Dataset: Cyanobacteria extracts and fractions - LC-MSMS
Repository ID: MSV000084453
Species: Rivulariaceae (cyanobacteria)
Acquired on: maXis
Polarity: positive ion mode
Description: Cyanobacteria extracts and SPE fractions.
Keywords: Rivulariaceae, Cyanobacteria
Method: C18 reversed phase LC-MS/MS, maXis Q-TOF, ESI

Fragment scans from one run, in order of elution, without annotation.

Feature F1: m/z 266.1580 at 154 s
    93.036 / 2
    105.039 / 3
    107.053 / 2
    109.072 / 2
    115.023 / 2
    119.054 / 2
    132.046 / 2
    135.053 / 1
    135.077 / 2
    135.091 / 2
    148.984 / 2
    161.073 / 1
    161.106 / 2
    162.111 / 2
    176.047 / 1
    187.087 / 3
    190.943 / 1
    194.060 / 3
    203.123 / 28
    204.130 / 6
    206.074 / 1
    211.048 / 2
    217.087 / 2
    219.157 / 100
    220.159 / 17
    221.160 / 2
    232.119 / 4
    248.112 / 3

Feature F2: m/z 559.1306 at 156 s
    89.027 / 8
    90.031 / 4
    105.037 / 4
    124.053 / 4
    131.047 / 4
    133.058 / 27
    146.067 / 8
    147.039 / 4
    158.942 / 4
    164.045 / 4
    175.107 / 4
    177.092 / 11
    221.121 / 8
    223.040 / 4
    225.040 / 5
    281.142 / 4
    282.096 / 4
    288.904 / 4
    293.051 / 4
    358.052 / 4
    393.107 / 4
    463.157 / 4
    481.263 / 4
    494.162 / 7
    538.718 / 4
    557.202 / 5
    557.301 / 11
    559.130 / 100

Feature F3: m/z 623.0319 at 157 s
    289.930 / 6
    331.943 / 10
    351.950 / 7
    353.946 / 4
    393.964 / 19
    413.969 / 12
    415.967 / 11
    455.983 / 16
    457.979 / 4
    475.990 / 21
    477.985 / 32
    540.004 / 84
    541.008 / 10
    558.014 / 29
    623.031 / 100

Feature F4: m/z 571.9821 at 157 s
    89.028 / 8
    133.058 / 9
    144.050 / 16
    152.046 / 3
    166.073 / 3
    175.072 / 2
    177.090 / 6
    188.079 / 2
    197.027 / 2
    207.080 / 4
    210.096 / 3
    221.118 / 4
    232.112 / 3
    283.153 / 3
    285.061 / 6
    309.170 / 2
    345.142 / 2
    419.135 / 3
    538.196 / 2
    567.297 / 2
    569.292 / 7
    569.616 / 4
    569.969 / 6
    570.196 / 2
    570.311 / 9
    571.980 / 100

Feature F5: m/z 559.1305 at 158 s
    89.027 / 6
    102.035 / 4
    133.058 / 15
    135.020 / 3
    144.051 / 7
    175.068 / 4
    177.094 / 7
    204.045 / 5
    208.038 / 4
    220.004 / 4
    223.101 / 4
    227.073 / 4
    300.048 / 4
    321.115 / 4
    344.135 / 4
    355.059 / 4
    358.066 / 5
    361.426 / 3
    366.074 / 4
    379.225 / 4
    393.195 / 5
    415.112 / 4
    448.149 / 4
    454.265 / 4
    494.152 / 4
    525.290 / 4
    557.306 / 9
    559.130 / 100

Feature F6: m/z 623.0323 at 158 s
    289.929 / 5
    331.943 / 8
    351.950 / 5
    393.963 / 18
    413.969 / 11
    415.966 / 11
    455.983 / 17
    457.980 / 5
    475.989 / 18
    477.985 / 27
    540.004 / 76
    541.006 / 8
    558.015 / 24
    559.018 / 3
    623.031 / 100

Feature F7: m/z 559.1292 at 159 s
    89.026 / 9
    102.037 / 6
    103.005 / 4
    124.055 / 4
    133.057 / 8
    142.064 / 3
    159.967 / 3
    165.116 / 4
    177.086 / 3
    185.094 / 4
    285.068 / 3
    299.098 / 4
    301.057 / 3
    334.168 / 3
    347.115 / 3
    351.123 / 4
    357.059 / 5
    360.110 / 3
    394.843 / 3
    450.199 / 4
    466.306 / 4
    492.128 / 3
    494.151 / 4
    518.209 / 4
    530.226 / 3
    556.277 / 4
    557.308 / 4
    559.129 / 100

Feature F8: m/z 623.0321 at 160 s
    287.934 / 4
    289.930 / 5
    290.915 / 4
    291.925 / 4
    331.944 / 11
    351.950 / 7
    373.955 / 4
    393.963 / 20
    413.970 / 12
    415.966 / 12
    455.982 / 15
    457.978 / 6
    475.989 / 19
    477.985 / 33
    540.004 / 86
    541.007 / 10
    558.015 / 27
    623.032 / 100

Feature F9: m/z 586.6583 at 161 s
    89.025 / 6
    124.054 / 5
    133.057 / 14
    144.051 / 15
    166.072 / 7
    177.094 / 4
    188.084 / 5
    195.073 / 5
    221.108 / 4
    233.972 / 4
    239.112 / 4
    271.086 / 4
    385.466 / 4
    424.163 / 4
    466.154 / 4
    471.144 / 4
    473.473 / 4
    509.201 / 4
    517.201 / 5
    523.171 / 4
    551.334 / 4
    558.016 / 10
    559.019 / 4
    583.967 / 9
    584.302 / 4
    584.649 / 16
    584.976 / 6
    586.657 / 100

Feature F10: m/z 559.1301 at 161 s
    166.069 / 3
    223.041 / 5
    225.026 / 5
    225.042 / 5
    277.066 / 4
    283.029 / 4
    285.000 / 4
    286.990 / 4
    288.081 / 3
    304.064 / 4
    333.169 / 5
    336.132 / 5
    343.164 / 3
    349.117 / 3
    355.060 / 6
    355.920 / 3
    358.128 / 4
    382.138 / 3
    415.106 / 4
    445.000 / 4
    462.174 / 4
    494.150 / 8
    525.282 / 5
    526.129 / 5
    529.250 / 4
    557.293 / 12
    557.622 / 4
    559.126 / 100

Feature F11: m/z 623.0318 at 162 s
    269.922 / 4
    287.934 / 4
    289.930 / 6
    331.943 / 11
    351.950 / 7
    353.946 / 4
    393.963 / 19
    395.960 / 4
    413.971 / 10
    415.966 / 11
    455.982 / 16
    457.978 / 5
    475.989 / 18
    477.985 / 33
    540.004 / 84
    541.006 / 10
    558.015 / 30
    623.032 / 100

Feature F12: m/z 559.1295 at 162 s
    89.027 / 5
    128.046 / 3
    133.059 / 3
    164.037 / 3
    177.094 / 5
    223.048 / 7
    301.046 / 5
    356.064 / 3
    357.058 / 3
    363.143 / 3
    383.165 / 3
    399.120 / 4
    434.086 / 3
    462.146 / 3
    480.150 / 4
    485.141 / 3
    494.147 / 3
    495.152 / 4
    556.293 / 4
    557.284 / 4
    559.129 / 100

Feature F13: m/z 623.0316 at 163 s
    289.930 / 5
    329.947 / 4
    331.943 / 10
    351.952 / 6
    353.946 / 5
    393.962 / 17
    413.970 / 12
    415.965 / 9
    455.983 / 16
    457.978 / 5
    475.989 / 19
    477.985 / 32
    478.989 / 4
    540.004 / 85
    541.005 / 9
    558.015 / 27
    623.032 / 100

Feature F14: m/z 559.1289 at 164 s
    89.025 / 4
    223.047 / 4
    265.144 / 3
    268.981 / 3
    297.072 / 3
    299.053 / 4
    305.118 / 3
    388.116 / 3
    393.221 / 3
    396.139 / 3
    398.677 / 3
    406.110 / 3
    414.944 / 3
    426.140 / 3
    427.135 / 4
    454.030 / 3
    465.181 / 3
    469.218 / 3
    479.103 / 3
    494.148 / 3
    512.342 / 5
    514.959 / 3
    528.158 / 3
    556.323 / 4
    557.207 / 3
    557.257 / 4
    557.317 / 5
    559.129 / 100

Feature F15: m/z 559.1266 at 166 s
    70.028 / 5
    168.079 / 5
    284.996 / 4
    287.083 / 3
    305.154 / 3
    307.187 / 4
    329.137 / 3
    358.064 / 3
    390.150 / 3
    422.121 / 3
    424.244 / 2
    448.148 / 3
    464.182 / 3
    466.184 / 3
    494.169 / 3
    528.201 / 3
    528.244 / 3
    529.169 / 3
    541.273 / 3
    556.254 / 4
    557.333 / 4
    559.128 / 100

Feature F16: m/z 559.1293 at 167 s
    163.048 / 3
    208.085 / 4
    212.097 / 3
    222.095 / 5
    224.041 / 3
    252.074 / 4
    255.092 / 4
    275.090 / 3
    283.036 / 4
    292.128 / 4
    298.068 / 4
    301.050 / 4
    315.156 / 4
    322.109 / 4
    327.105 / 3
    356.057 / 5
    357.052 / 5
    358.182 / 4
    372.104 / 5
    376.136 / 4
    394.179 / 4
    422.110 / 5
    465.149 / 5
    494.143 / 4
    525.180 / 5
    525.268 / 3
    556.228 / 5
    559.130 / 100

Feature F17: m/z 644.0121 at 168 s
    89.028 / 14
    90.030 / 12
    121.038 / 10
    133.058 / 44
    144.050 / 16
    166.063 / 14
    177.091 / 14
    178.063 / 13
    184.014 / 12
    188.082 / 14
    210.096 / 10
    232.110 / 14
    237.065 / 16
    240.079 / 12
    284.996 / 10
    305.130 / 13
    311.149 / 12
    355.060 / 14
    375.185 / 11
    396.155 / 11
    440.198 / 12
    562.003 / 16
    602.027 / 49
    622.036 / 16
    640.689 / 21
    641.029 / 42
    641.363 / 23
    644.011 / 100

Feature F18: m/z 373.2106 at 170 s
    82.031 / 2
    118.953 / 2
    120.948 / 2
    163.050 / 2
    177.066 / 100
    178.068 / 5
    193.100 / 3
    204.951 / 2
    207.078 / 11
    208.084 / 2
    209.096 / 2
    229.904 / 3
    234.944 / 1
    245.920 / 3
    247.919 / 2
    253.125 / 5
    266.987 / 2
    268.962 / 2
    284.992 / 2
    297.977 / 2
    299.048 / 2
    311.940 / 2
    315.093 / 2
    316.927 / 2
    327.946 / 2
    354.161 / 4

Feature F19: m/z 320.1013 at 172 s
    105.038 / 6
    115.010 / 8
    117.044 / 3
    122.033 / 3
    133.036 / 3
    146.034 / 8
    147.021 / 5
    150.066 / 4
    161.035 / 26
    163.040 / 25
    164.047 / 75
    165.049 / 5
    173.041 / 5
    173.109 / 3
    176.050 / 4
    177.056 / 3
    178.064 / 14
    179.065 / 4
    188.047 / 8
    189.031 / 5
    190.024 / 4
    191.043 / 4
    204.046 / 50
    205.050 / 8
    206.062 / 100
    207.065 / 12
    259.112 / 4
    291.073 / 3

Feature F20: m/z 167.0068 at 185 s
    84.926 / 100
    102.938 / 11
    108.014 / 5
    108.051 / 5
    120.948 / 6
    132.987 / 5
    149.020 / 6

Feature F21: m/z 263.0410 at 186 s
    84.924 / 4
    131.056 / 5
    149.044 / 5
    151.050 / 7
    163.027 / 5
    167.029 / 4
    170.938 / 5
    175.040 / 4
    183.010 / 4
    188.088 / 4
    190.004 / 3
    190.978 / 15
    207.014 / 21
    207.118 / 4
    208.020 / 6
    208.993 / 11
    225.025 / 100
    226.028 / 11
    227.013 / 15
    228.004 / 6
    229.130 / 6
    230.134 / 4
    241.105 / 4
    242.987 / 5
    243.034 / 4
    244.157 / 7
    245.156 / 8
    261.129 / 7

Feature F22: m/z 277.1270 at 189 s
    84.925 / 17
    93.040 / 10
    105.001 / 9
    140.981 / 6
    143.073 / 6
    157.080 / 6
    166.979 / 7
    168.966 / 8
    193.069 / 6
    218.101 / 7
    220.114 / 15
    228.120 / 10
    229.048 / 5
    242.136 / 15
    243.146 / 26
    244.152 / 7
    246.029 / 5
    246.095 / 10
    258.169 / 62
    259.174 / 13
    277.127 / 100

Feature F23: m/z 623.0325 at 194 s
    289.929 / 6
    331.943 / 10
    351.950 / 7
    393.963 / 18
    395.958 / 4
    413.970 / 11
    415.964 / 11
    455.983 / 16
    457.977 / 5
    475.990 / 16
    477.985 / 29
    540.004 / 82
    541.006 / 7
    558.014 / 27
    623.032 / 100

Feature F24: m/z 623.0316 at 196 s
    287.935 / 4
    289.931 / 5
    331.943 / 11
    351.951 / 8
    353.947 / 4
    373.957 / 4
    393.964 / 18
    395.961 / 4
    413.972 / 12
    415.966 / 11
    455.983 / 15
    457.980 / 5
    475.990 / 19
    477.985 / 35
    540.004 / 83
    541.007 / 9
    558.015 / 27
    623.032 / 100

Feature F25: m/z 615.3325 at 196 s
    105.039 / 6
    163.047 / 34
    165.065 / 22
    177.067 / 73
    178.067 / 16
    195.079 / 34
    207.079 / 100
    208.080 / 6
    223.108 / 9
    225.096 / 10
    226.095 / 8
    237.092 / 22
    239.107 / 17
    240.115 / 6
    241.121 / 8
    253.127 / 11
    283.138 / 54
    299.051 / 9
    313.151 / 18
    356.059 / 9
    357.057 / 6
    511.210 / 6
    540.004 / 9
    558.016 / 8
    583.342 / 7
    584.251 / 6
    613.281 / 9
    613.354 / 6

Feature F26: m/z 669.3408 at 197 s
    154.064 / 6
    178.027 / 6
    195.100 / 7
    225.022 / 10
    261.092 / 14
    262.906 / 6
    284.996 / 7
    293.119 / 49
    294.127 / 9
    299.050 / 8
    325.149 / 45
    326.154 / 11
    337.150 / 100
    338.171 / 7
    351.136 / 6
    359.020 / 23
    361.021 / 12
    369.182 / 8
    406.108 / 6
    429.080 / 6
    505.197 / 6
    575.277 / 7
    607.303 / 45
    608.298 / 8
    622.028 / 27
    639.332 / 31
    666.311 / 8
    667.364 / 6

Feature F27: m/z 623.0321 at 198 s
    289.930 / 5
    290.914 / 4
    331.943 / 8
    333.939 / 4
    351.951 / 7
    373.955 / 4
    393.963 / 19
    413.969 / 12
    415.965 / 11
    455.983 / 19
    457.979 / 6
    475.990 / 19
    477.985 / 35
    478.982 / 4
    540.004 / 89
    541.007 / 9
    558.016 / 30
    623.032 / 100

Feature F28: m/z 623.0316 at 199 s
    269.922 / 4
    289.929 / 5
    331.943 / 9
    333.939 / 4
    351.952 / 7
    393.963 / 21
    413.970 / 13
    415.965 / 11
    455.982 / 16
    457.978 / 5
    475.989 / 19
    477.985 / 31
    540.004 / 94
    541.007 / 9
    558.016 / 30
    623.032 / 100

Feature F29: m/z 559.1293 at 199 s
    175.090 / 3
    182.062 / 4
    258.103 / 5
    271.114 / 4
    281.035 / 4
    284.076 / 4
    289.063 / 4
    299.101 / 5
    301.095 / 4
    314.136 / 4
    368.140 / 4
    371.107 / 4
    373.136 / 5
    382.651 / 3
    404.142 / 4
    421.059 / 4
    431.143 / 3
    436.187 / 3
    443.134 / 4
    456.152 / 3
    476.147 / 4
    488.140 / 3
    496.195 / 4
    526.265 / 5
    556.357 / 3
    557.083 / 4
    557.246 / 3
    559.128 / 100

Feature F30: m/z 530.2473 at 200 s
    154.062 / 12
    176.048 / 41
    177.054 / 13
    194.060 / 47
    267.099 / 18
    268.104 / 7
    269.111 / 9
    271.101 / 7
    271.129 / 14
    272.127 / 7
    285.111 / 7
    299.129 / 17
    311.079 / 7
    325.107 / 11
    327.121 / 18
    343.120 / 73
    344.126 / 20
    345.134 / 100
    346.139 / 28
    361.128 / 7
    390.174 / 6
    416.158 / 12
    420.147 / 19
    434.164 / 31
    435.173 / 14
    436.174 / 7
    466.195 / 23
    467.185 / 7

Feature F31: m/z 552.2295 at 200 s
    177.067 / 4
    206.022 / 13
    221.048 / 5
    222.059 / 11
    223.043 / 9
    225.028 / 6
    272.247 / 4
    284.997 / 3
    299.051 / 5
    321.107 / 4
    351.080 / 11
    355.061 / 10
    366.109 / 15
    367.118 / 13
    377.072 / 4
    383.114 / 100
    384.120 / 15
    398.137 / 17
    399.138 / 9
    412.124 / 4
    421.191 / 4
    487.190 / 4
    520.197 / 6
    521.211 / 5
    549.221 / 4
    549.257 / 5
    550.302 / 6
    552.224 / 12

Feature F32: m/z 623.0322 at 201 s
    289.929 / 6
    331.943 / 9
    351.951 / 7
    393.963 / 16
    413.970 / 9
    415.965 / 10
    455.983 / 15
    457.978 / 5
    475.989 / 16
    477.985 / 30
    478.983 / 4
    540.003 / 78
    541.007 / 8
    558.015 / 24
    623.031 / 100

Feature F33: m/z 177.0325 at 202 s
    65.001 / 5
    79.992 / 8
    84.926 / 7
    91.021 / 9
    92.868 / 5
    92.999 / 10
    121.001 / 29
    122.004 / 6
    148.997 / 100
    150.002 / 11

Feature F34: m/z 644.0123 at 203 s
    97.034 / 4
    163.049 / 16
    177.065 / 46
    195.078 / 14
    207.080 / 100
    208.083 / 13
    225.093 / 9
    237.066 / 6
    237.090 / 4
    239.108 / 22
    253.124 / 10
    255.099 / 4
    269.122 / 11
    282.191 / 6
    283.137 / 73
    284.143 / 8
    315.163 / 4
    355.064 / 6
    422.054 / 4
    477.990 / 3
    511.190 / 4
    602.023 / 12
    603.027 / 4
    622.045 / 4
    641.266 / 3
    642.221 / 4
    642.369 / 6
    644.010 / 25

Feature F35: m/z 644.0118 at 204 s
    96.997 / 7
    138.027 / 5
    163.049 / 26
    165.061 / 5
    177.065 / 59
    195.079 / 9
    206.067 / 7
    207.079 / 100
    239.106 / 14
    244.052 / 6
    253.121 / 21
    269.117 / 19
    281.121 / 5
    283.138 / 69
    284.143 / 9
    301.057 / 6
    315.169 / 5
    329.128 / 5
    391.104 / 8
    521.264 / 9
    582.135 / 5
    602.022 / 9
    615.187 / 5
    622.036 / 7
    642.230 / 5
    642.326 / 5
    642.376 / 5
    644.013 / 24

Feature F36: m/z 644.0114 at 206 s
    163.049 / 38
    177.066 / 73
    178.067 / 6
    195.079 / 5
    205.061 / 6
    207.080 / 100
    208.080 / 8
    209.087 / 5
    225.090 / 13
    237.095 / 5
    239.111 / 21
    253.123 / 16
    283.138 / 72
    295.144 / 6
    315.165 / 6
    335.136 / 5
    336.155 / 5
    380.046 / 6
    445.070 / 8
    483.168 / 6
    521.263 / 5
    602.025 / 5
    610.237 / 5
    614.277 / 5
    622.026 / 6
    642.263 / 5
    642.331 / 6
    644.006 / 22

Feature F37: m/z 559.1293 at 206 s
    84.012 / 4
    105.037 / 5
    160.073 / 4
    195.048 / 4
    207.080 / 5
    233.094 / 4
    257.055 / 4
    275.182 / 4
    287.106 / 4
    299.144 / 4
    301.104 / 4
    308.138 / 5
    330.071 / 5
    347.126 / 5
    351.147 / 6
    382.150 / 4
    433.946 / 4
    457.130 / 4
    474.040 / 4
    485.992 / 4
    496.016 / 4
    496.163 / 4
    499.256 / 5
    508.182 / 4
    556.289 / 5
    556.354 / 6
    557.291 / 6
    559.128 / 100

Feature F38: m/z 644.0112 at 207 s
    139.048 / 7
    163.048 / 35
    177.067 / 74
    195.078 / 9
    207.079 / 100
    208.085 / 14
    225.090 / 11
    239.107 / 18
    253.125 / 6
    269.117 / 8
    283.138 / 71
    284.139 / 6
    299.047 / 7
    300.111 / 6
    315.165 / 10
    327.129 / 6
    346.192 / 7
    354.109 / 7
    356.061 / 10
    419.766 / 7
    483.126 / 6
    532.305 / 6
    602.015 / 13
    622.030 / 9
    641.325 / 7
    641.387 / 7
    642.307 / 8
    644.010 / 68

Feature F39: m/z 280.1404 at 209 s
    84.010 / 5
    86.027 / 6
    101.028 / 20
    107.054 / 5
    123.016 / 6
    135.052 / 19
    136.053 / 5
    147.020 / 8
    150.067 / 7
    162.031 / 14
    163.051 / 19
    164.047 / 100
    165.050 / 10
    178.065 / 17
    189.058 / 7
    192.044 / 33
    192.081 / 11
    202.102 / 5
    204.080 / 12
    205.086 / 5
    206.096 / 7
    220.113 / 45
    221.118 / 9
    224.073 / 7
    230.099 / 11
    248.111 / 96
    249.113 / 12
    280.141 / 26

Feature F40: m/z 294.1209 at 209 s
    132.055 / 1
    135.052 / 1
    146.070 / 8
    147.078 / 7
    148.083 / 2
    160.088 / 15
    161.097 / 3
    163.050 / 2
    174.105 / 5
    180.079 / 1
    189.056 / 7
    190.063 / 1
    202.069 / 2
    204.082 / 73
    205.086 / 11
    216.159 / 1
    230.100 / 6
    248.070 / 1
    256.190 / 3
    262.128 / 100
    263.132 / 12
    264.132 / 1
    275.078 / 2
    292.170 / 57

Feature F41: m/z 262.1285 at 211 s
    147.018 / 1
    147.042 / 1
    162.069 / 1
    164.055 / 1
    189.057 / 39
    190.061 / 4
    204.082 / 100
    205.085 / 12
    206.088 / 1
    215.075 / 2
    218.100 / 2
    230.100 / 5
    247.104 / 1
    262.129 / 49

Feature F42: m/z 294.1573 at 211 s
    189.057 / 14
    190.061 / 2
    204.082 / 94
    205.086 / 10
    206.089 / 1
    215.075 / 1
    218.099 / 1
    230.100 / 4
    262.129 / 100
    263.132 / 14
    264.134 / 1
    292.169 / 2

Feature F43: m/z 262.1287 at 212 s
    147.042 / 1
    148.023 / 1
    149.031 / 1
    162.068 / 1
    163.052 / 2
    189.058 / 40
    190.062 / 5
    204.082 / 100
    205.085 / 12
    206.088 / 1
    215.075 / 2
    218.098 / 2
    230.100 / 5
    262.128 / 40

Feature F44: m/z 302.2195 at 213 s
    83.014 / 2
    84.925 / 3
    98.064 / 8
    107.053 / 2
    109.073 / 2
    130.971 / 2
    133.074 / 3
    149.104 / 2
    159.058 / 2
    185.113 / 3
    196.186 / 36
    197.189 / 9
    214.018 / 2
    235.038 / 2
    242.195 / 100
    243.197 / 19
    256.950 / 2
    271.974 / 2
    280.936 / 3
    286.992 / 2
    300.277 / 2
    300.314 / 8

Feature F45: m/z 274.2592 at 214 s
    70.028 / 7
    88.041 / 7
    98.956 / 2
    99.954 / 2
    102.060 / 2
    106.056 / 12
    107.056 / 2
    141.075 / 2
    151.072 / 2
    154.883 / 2
    158.907 / 2
    186.068 / 2
    212.218 / 2
    235.023 / 3
    245.171 / 2
    256.249 / 27
    257.252 / 4
    272.191 / 3
    274.259 / 100

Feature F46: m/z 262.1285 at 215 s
    121.035 / 2
    126.014 / 2
    131.057 / 2
    158.072 / 2
    160.053 / 2
    165.101 / 2
    184.918 / 3
    189.057 / 29
    203.046 / 2
    204.082 / 100
    205.087 / 14
    215.081 / 2
    230.099 / 6
    233.169 / 3
    243.083 / 3
    262.127 / 39

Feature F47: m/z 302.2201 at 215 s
    84.927 / 6
    95.053 / 6
    133.045 / 8
    133.073 / 5
    143.060 / 6
    183.018 / 5
    196.184 / 14
    240.043 / 5
    242.194 / 32
    243.197 / 8
    250.958 / 5
    251.101 / 5
    251.956 / 7
    252.950 / 6
    266.982 / 7
    269.967 / 13
    270.960 / 5
    286.992 / 5
    300.315 / 100

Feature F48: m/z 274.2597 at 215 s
    84.925 / 4
    88.044 / 4
    102.060 / 3
    105.041 / 2
    106.055 / 7
    107.056 / 2
    136.011 / 2
    144.074 / 2
    148.085 / 3
    161.076 / 2
    184.153 / 2
    190.061 / 3
    212.078 / 2
    215.097 / 3
    230.235 / 2
    241.218 / 2
    243.096 / 3
    243.134 / 2
    256.247 / 15
    258.258 / 2
    274.260 / 100

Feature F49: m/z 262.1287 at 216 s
    119.054 / 8
    121.071 / 6
    130.971 / 7
    149.072 / 9
    150.077 / 5
    160.003 / 7
    161.047 / 5
    162.067 / 7
    164.048 / 5
    165.069 / 7
    189.057 / 44
    189.105 / 6
    201.998 / 5
    204.084 / 100
    205.090 / 14
    215.078 / 6
    219.155 / 6
    225.000 / 7
    244.187 / 6
    260.223 / 7
    262.127 / 42

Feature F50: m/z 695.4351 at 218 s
    127.011 / 1
    179.066 / 1
    261.089 / 1
    284.092 / 1
    288.909 / 2
    355.165 / 2
    461.009 / 1
    513.337 / 17
    514.329 / 4
    515.345 / 1
    523.184 / 1
    565.401 / 1
    569.191 / 1
    571.228 / 1
    595.657 / 1
    603.013 / 1
    607.314 / 1
    663.172 / 2
    665.161 / 1
    692.356 / 1
    692.557 / 2
    693.141 / 2
    693.420 / 2
    695.436 / 100

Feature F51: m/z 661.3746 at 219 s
    163.049 / 79
    164.051 / 5
    177.066 / 66
    178.070 / 5
    207.079 / 100
    208.083 / 11
    209.093 / 10
    237.091 / 5
    239.108 / 79
    240.111 / 10
    253.124 / 12
    254.126 / 2
    283.137 / 62
    284.141 / 8
    285.152 / 4
    315.165 / 12
    316.171 / 2
    329.183 / 6
    359.194 / 7
    377.199 / 2
    398.250 / 2
    556.261 / 2
    557.259 / 4
    596.307 / 2
    597.321 / 4
    598.327 / 3
    658.307 / 9
    659.304 / 7
